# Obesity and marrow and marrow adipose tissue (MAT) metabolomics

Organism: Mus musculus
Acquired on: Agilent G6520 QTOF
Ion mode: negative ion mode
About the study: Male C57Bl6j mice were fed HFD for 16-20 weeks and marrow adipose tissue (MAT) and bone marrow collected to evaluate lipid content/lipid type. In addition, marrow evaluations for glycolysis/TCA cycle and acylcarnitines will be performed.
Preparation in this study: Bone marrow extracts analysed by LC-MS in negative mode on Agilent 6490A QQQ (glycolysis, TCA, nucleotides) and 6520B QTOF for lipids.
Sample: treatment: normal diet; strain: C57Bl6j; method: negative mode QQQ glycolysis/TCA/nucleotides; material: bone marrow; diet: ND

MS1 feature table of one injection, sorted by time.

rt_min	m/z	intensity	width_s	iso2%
0.29	274.054	1.2e3	76	-
0.57	310.904	1.3e3	73	-
0.65	585.347	2.2e3	9	-
0.65	621.321	1.7e3	10	36
0.95	287.913	1.3e3	75	-
1.00	234.926	1.3e3	10	-
1.01	234.924	1.8e3	29	-
1.16	345.092	1.2e3	48	-
1.31	258.924	1.3e3	21	-
1.33	134.895	1.4e3	67	-
1.46	197.809	1.3e3	16	-
1.48	168.990	1.6e3	7	-
1.48	249.977	1.4e3	25	-
1.50	671.272	3.0e3	6	-
1.50	570.467	2.3e3	6	-
1.50	680.578	2.0e3	7	-
1.50	600.515	1.3e3	6	-
1.51	536.508	3.5e3	6	-
1.51	695.317	2.4e3	6	24
1.51	165.042	1.3e3	5	-
1.51	313.082	1.3e3	6	-
1.51	223.028	1.2e3	8	-
1.51	682.594	1.1e3	10	-
1.53	596.528	1.8e3	6	-
1.53	239.059	1.7e3	6	-
1.56	415.309	2.0e3	6	-
1.56	413.292	1.8e3	6	-
1.56	59.015	1.7e3	7	-
1.58	840.560	4.5e3	8	73
1.58	778.562	3.1e3	10	110
1.58	820.564	3.0e3	10	31
1.58	804.579	2.8e3	9	58
1.58	844.582	1.9e3	11	-
1.58	826.594	1.7e3	8	-
1.58	868.583	1.2e3	8	-
1.58	721.483	1.2e3	7	-
1.58	830.598	1.1e3	10	-
1.60	790.545	2.1e3	11	-
1.60	864.579	2.1e3	8	81
1.60	803.581	1.5e3	9	-
1.60	699.497	1.4e3	8	-
1.60	698.492	1.3e3	7	-
1.60	830.590	1.2e3	8	-
1.61	828.583	2.0e3	8	-
1.61	697.482	1.7e3	8	-
1.61	796.550	1.7e3	11	-
1.61	754.550	1.6e3	10	-
1.61	756.555	1.5e3	10	-
1.61	671.469	1.3e3	8	-
1.61	683.505	1.2e3	7	-
1.61	814.545	1.2e3	7	-
1.61	782.567	1.2e3	9	-
1.63	766.529	2.4e3	10	-
1.63	768.538	2.4e3	9	-
1.65	168.990	1.6e3	6	-
1.65	380.979	1.6e3	3	-
1.65	621.326	1.6e3	7	-
1.65	734.539	1.4e3	7	61
1.66	558.333	4.3e3	14	38
1.66	461.272	2.8e3	13	-
1.66	529.291	1.7e3	6	-
1.66	580.344	1.7e3	10	-
1.66	544.338	1.2e3	11	-
1.68	542.344	1.9e3	6	-
1.68	555.333	1.9e3	6	-
1.68	503.273	1.6e3	14	-
1.68	518.313	1.3e3	7	-
1.68	517.295	1.3e3	10	-
1.68	504.291	1.1e3	10	-
1.68	533.304	1.1e3	12	-
1.68	345.092	1.1e3	8	-
1.69	208.936	2.9e3	8	-
1.69	325.022	1.7e3	8	-
1.69	197.809	1.5e3	8	-
1.71	232.925	3.4e3	6	-
1.71	489.282	1.9e3	13	-
1.71	210.933	1.3e3	8	-
1.71	160.842	1.2e3	6	-
1.73	172.958	2.4e3	10	-
1.73	286.913	2.0e3	7	-
1.73	515.279	1.2e3	10	-
1.74	487.287	3.7e3	22	-
1.74	503.280	1.8e3	16	-
1.74	470.256	1.4e3	12	-
1.74	501.266	1.2e3	13	-
1.74	463.274	1.2e3	20	-
1.78	409.237	1.9e3	13	-
1.78	471.243	1.1e3	10	-
1.79	516.322	2.9e3	16	-
1.79	540.365	2.1e3	32	-
1.79	542.341	2.0e3	14	-
1.89	790.552	3.4e3	17	-
1.89	750.545	2.0e3	11	-
1.89	769.541	1.5e3	17	-
1.89	741.523	1.1e3	13	-
1.91	840.566	4.2e3	16	77
1.91	766.536	3.9e3	15	-
1.91	778.567	3.5e3	17	-
1.91	239.062	3.0e3	17	-
1.91	695.318	2.7e3	15	-
1.91	828.598	2.3e3	14	47
1.91	756.553	2.1e3	15	-
1.91	651.482	2.1e3	12	-
1.91	752.545	2.0e3	15	-
1.91	796.552	2.0e3	15	-
1.91	313.086	1.9e3	8	-
1.91	671.279	1.8e3	13	-
1.91	629.487	1.4e3	12	-
1.91	695.465	1.3e3	16	-
1.91	550.503	1.3e3	7	-
1.91	763.568	1.3e3	9	-
1.91	489.279	1.3e3	10	-
1.91	562.524	1.2e3	13	-
1.91	746.517	1.2e3	12	-
1.91	747.515	1.1e3	15	-
1.93	780.563	4.0e3	15	43
1.93	802.585	3.7e3	15	95
1.93	820.569	3.1e3	17	39
1.93	697.484	3.1e3	14	-
1.93	738.534	3.0e3	17	-
1.93	421.165	2.8e3	11	-
1.93	722.510	2.7e3	15	-
1.93	655.508	2.7e3	11	-
1.93	534.492	2.6e3	12	-
1.93	734.536	2.5e3	13	60
1.93	223.030	2.4e3	14	-
1.93	552.502	2.4e3	12	-
1.93	687.544	2.3e3	18	33
1.93	627.478	2.3e3	14	-
1.93	165.042	2.2e3	16	-
1.93	764.533	2.2e3	16	-
1.93	541.366	2.1e3	17	-
1.93	726.550	2.0e3	14	-
1.93	704.610	2.0e3	10	-
1.93	725.524	1.9e3	12	-
1.93	242.178	1.9e3	10	-
1.93	864.577	1.9e3	16	-
1.93	826.595	1.9e3	14	-
1.93	307.264	1.8e3	12	-
1.93	744.566	1.8e3	14	-
1.93	758.570	1.6e3	12	-
1.93	866.587	1.6e3	17	76
1.93	721.485	1.5e3	16	-
1.93	571.474	1.5e3	14	-
1.93	324.292	1.4e3	13	-
1.93	814.556	1.4e3	11	-
1.93	624.558	1.4e3	12	-
1.93	550.496	1.4e3	5	-
1.93	770.553	1.3e3	16	-
1.93	594.516	1.3e3	9	-
1.93	618.581	1.3e3	12	-
1.93	755.553	1.3e3	15	-
1.93	643.489	1.2e3	14	-
1.93	730.554	1.2e3	13	-
1.93	676.502	1.2e3	14	-
1.93	852.605	1.1e3	6	-
1.94	761.584	4.8e3	18	-
1.94	227.203	4.2e3	12	-
1.94	600.514	3.7e3	14	50
1.94	653.495	3.6e3	12	-
1.94	564.538	3.1e3	11	-
1.94	305.250	3.0e3	12	-
1.94	762.578	2.8e3	17	-
1.94	673.486	2.7e3	15	90
1.94	723.505	2.6e3	14	-
1.94	461.287	2.6e3	12	-
1.94	742.548	2.5e3	14	-
1.94	706.636	2.5e3	12	-
1.94	671.475	2.1e3	14	-
1.94	844.593	2.1e3	16	48
1.94	564.348	2.0e3	12	-
1.94	788.540	1.9e3	14	-
1.94	701.526	1.9e3	12	-
1.94	654.539	1.8e3	13	-
1.94	577.344	1.8e3	20	-
1.94	806.584	1.7e3	15	-
1.94	791.553	1.7e3	16	-
1.94	657.498	1.7e3	11	-
1.94	241.217	1.6e3	15	-
1.94	157.124	1.6e3	13	-
1.94	702.538	1.6e3	14	-
1.94	445.369	1.6e3	11	-
1.94	385.190	1.6e3	13	-
1.94	776.578	1.6e3	12	-
1.94	522.493	1.5e3	5	-
1.94	620.601	1.5e3	11	-
1.94	558.472	1.4e3	14	-
1.94	652.523	1.3e3	8	-
1.94	727.532	1.3e3	12	-
1.94	707.495	1.3e3	13	-
1.94	594.511	1.3e3	14	-
1.94	814.549	1.3e3	17	-
1.94	307.192	1.2e3	11	-
1.94	748.530	1.2e3	9	-
1.94	625.459	1.2e3	13	-
1.94	703.514	1.1e3	12	-
1.96	417.319	4.6e3	15	-
1.96	445.206	4.0e3	19	-
1.96	393.270	3.8e3	13	-
1.96	437.279	3.7e3	8	-
